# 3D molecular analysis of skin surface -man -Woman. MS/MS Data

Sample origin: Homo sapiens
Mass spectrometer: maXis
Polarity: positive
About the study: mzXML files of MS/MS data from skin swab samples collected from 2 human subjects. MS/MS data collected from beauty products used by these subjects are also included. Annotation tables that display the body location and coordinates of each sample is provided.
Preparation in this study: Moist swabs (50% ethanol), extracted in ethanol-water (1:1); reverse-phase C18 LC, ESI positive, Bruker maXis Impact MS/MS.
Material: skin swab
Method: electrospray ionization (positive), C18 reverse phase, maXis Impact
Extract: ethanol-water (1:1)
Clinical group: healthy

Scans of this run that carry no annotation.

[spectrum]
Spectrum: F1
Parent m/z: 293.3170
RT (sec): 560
m/e	height
82.948	5
85.910	8
103.074	12
158.962	37
160.131	100
160.822	2
161.138	9
161.171	3
175.051	9
182.089	12
222.235	4
226.960	12
227.952	10
235.121	9
241.198	10
273.214	9
274.211	8
280.184	8
291.165	9

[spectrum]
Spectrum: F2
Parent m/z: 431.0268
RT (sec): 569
m/e	height
89.059	11
113.935	3
120.962	2
121.063	9
126.919	6
137.004	9
158.959	31
226.950	100
227.820	3
227.952	9
252.874	8
259.127	10
265.959	7
294.939	19
311.291	9
317.164	8
327.200	9
362.923	10
397.248	13
415.251	6
428.328	9
428.359	8
428.389	4
429.209	9
429.320	10
429.382	7

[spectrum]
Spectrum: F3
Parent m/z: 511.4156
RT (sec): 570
m/e	height
142.938	100
143.167	27
181.977	32
225.104	19
226.944	28
229.062	26
242.923	22
243.945	20
265.961	19
270.974	25
272.810	19
290.171	25
301.987	21
303.096	24
310.001	31
362.233	20
375.907	32
377.196	15
441.146	23
443.201	14
447.206	30
465.235	24
469.327	25
477.199	26
479.336	31
487.816	35
508.269	25
508.283	24
508.301	28
508.808	35
509.235	16
509.275	24
509.337	32
509.589	19
509.831	26
511.414	15

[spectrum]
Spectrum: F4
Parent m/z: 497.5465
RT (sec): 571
m/e	height
135.001	17
173.101	18
226.952	100
227.955	17
231.784	12
231.841	19
271.002	24
294.936	19
295.350	9
314.073	21
359.033	21
362.923	72
381.782	18
401.673	14
430.913	17
430.950	17
431.285	20
443.767	16
463.263	16
466.283	9
473.482	25
477.491	15
481.377	13
494.564	16
495.246	28
495.286	17

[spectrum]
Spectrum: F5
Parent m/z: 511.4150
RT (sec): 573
m/e	height
89.948	10
95.088	37
142.936	100
191.978	30
200.950	17
226.950	27
226.971	17
235.049	24
242.924	22
243.945	24
249.072	17
270.324	34
270.986	17
281.940	20
284.878	10
309.980	37
311.013	20
366.774	23
390.978	18
392.242	14
393.039	9
393.181	13
398.005	20
398.088	24
440.161	20
461.714	21
465.222	27
471.328	24
479.341	27
508.808	32
508.898	32
509.263	35
509.298	31
509.401	30
509.855	10

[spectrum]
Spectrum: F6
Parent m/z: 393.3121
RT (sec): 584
m/e	height
95.087	67
129.991	55
158.967	66
176.033	84
199.153	55
226.957	72
243.934	53
269.211	50
270.987	100
281.007	45
300.042	66
327.957	69
328.123	59
331.756	69
348.983	55
358.937	67
362.179	69
375.304	57
391.197	64
391.233	57
391.283	62

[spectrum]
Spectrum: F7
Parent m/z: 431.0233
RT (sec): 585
m/e	height
90.978	6
107.968	8
142.025	6
158.967	16
170.899	8
171.850	5
177.835	8
213.953	10
226.953	100
227.953	6
228.952	7
253.080	6
270.977	5
294.934	12
295.943	7
311.190	1
311.299	7
320.155	3
343.215	9
345.009	7
362.178	9
362.929	18
362.970	8
372.164	7
415.260	7
428.300	12
428.897	7
429.202	6
429.244	6
429.314	18
429.390	12

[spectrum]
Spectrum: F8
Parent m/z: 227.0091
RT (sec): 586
m/e	height
90.976	25
143.959	43
154.975	35
158.963	100
158.997	41
170.081	38
174.016	47
185.114	39
199.195	7
199.242	31
202.024	47
213.031	40
225.048	44

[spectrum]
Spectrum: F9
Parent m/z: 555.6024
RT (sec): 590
m/e	height
135.018	53
188.878	42
208.923	47
215.083	47
226.944	42
256.979	38
270.974	73
282.954	53
312.985	43
315.009	31
349.923	50
354.014	34
362.923	49
383.001	65
420.890	36
454.665	30
488.873	34
516.219	54
518.845	45
538.994	55
551.516	58
552.352	95
552.389	82
552.625	100
552.919	55
553.232	55
553.284	31
553.418	49
553.644	53
553.934	65

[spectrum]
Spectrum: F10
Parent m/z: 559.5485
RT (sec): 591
m/e	height
119.087	56
135.009	36
147.116	39
227.950	46
270.983	43
288.926	33
296.909	32
315.197	40
357.080	38
367.934	31
375.064	33
375.214	42
377.944	39
391.192	39
406.948	40
406.996	32
419.723	36
420.894	38
421.115	39
423.954	34
424.909	64
425.963	49
426.855	39
437.336	51
488.873	39
491.927	36
500.126	33
536.696	39
556.460	68
556.917	39
557.301	100
557.395	43
557.786	59
557.965	42

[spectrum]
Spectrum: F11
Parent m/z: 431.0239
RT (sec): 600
m/e	height
101.064	9
158.962	18
185.887	9
207.958	9
226.025	8
226.950	100
227.960	8
228.965	11
265.958	6
268.962	7
294.934	13
298.020	5
309.271	6
311.290	10
362.921	8
362.961	9
363.026	12
364.213	6
381.429	7
391.289	10
425.014	8
428.389	12
429.252	7
429.287	8
429.328	6
429.370	9

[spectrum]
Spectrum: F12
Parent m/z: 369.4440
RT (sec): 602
m/e	height
96.921	74
109.098	72
122.933	89
148.122	100
161.134	94
165.014	82
165.987	98
187.059	63
190.918	70
215.179	91
232.897	44
234.894	63
236.039	69
281.249	41
300.996	59
301.065	39
301.215	76
310.347	85
